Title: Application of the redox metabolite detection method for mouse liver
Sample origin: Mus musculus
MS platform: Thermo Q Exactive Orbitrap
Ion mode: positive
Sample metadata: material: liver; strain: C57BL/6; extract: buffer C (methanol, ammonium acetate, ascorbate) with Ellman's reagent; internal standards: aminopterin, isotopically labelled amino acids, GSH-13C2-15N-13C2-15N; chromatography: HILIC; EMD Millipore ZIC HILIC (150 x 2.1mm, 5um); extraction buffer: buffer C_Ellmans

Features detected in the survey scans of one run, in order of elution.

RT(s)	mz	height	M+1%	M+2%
111	89.840	3.4e5	-	-
111	714.505	3.4e5	43	-
111	87.173	3.1e5	-	-
111	84.619	3.1e5	-	-
111	92.509	2.5e5	-	-
111	89.954	2.1e5	-	-
111	802.537	2.1e5	-	-
111	87.285	1.9e5	-	-
111	798.562	1.8e5	-	-
111	394.352	1.7e5	-	-
111	707.540	1.6e5	-	-
111	92.619	1.5e5	-	-
111	89.393	1.4e5	-	-
111	878.569	1.3e5	-	-
111	223.063	1.3e5	-	-
111	92.285	1.3e5	-	-
111	201.641	1.2e5	-	-
111	758.219	1.2e5	-	-
111	512.416	1.1e5	-	-
111	91.769	1.1e5	-	-
111	85.058	9.4e4	-	-
112	86.728	3.5e5	-	-
112	125.000	3.2e5	-	-
112	87.287	3.0e5	-	-
112	87.398	2.6e5	-	-
112	818.567	2.6e5	59	-
112	84.619	2.4e5	-	-
112	189.641	1.8e5	-	-
112	90.178	1.8e5	-	-
112	371.101	1.7e5	-	-
112	818.604	1.5e5	-	-
112	90.176	1.4e5	-	-
112	770.601	1.2e5	-	-
112	92.843	1.1e5	-	-
112	195.641	1.0e5	-	-
112	800.578	9.5e4	-	-
112	92.395	6.4e4	-	-
114	768.588	3.3e5	47	-
114	792.588	3.0e5	49	-
114	87.398	2.8e5	-	-
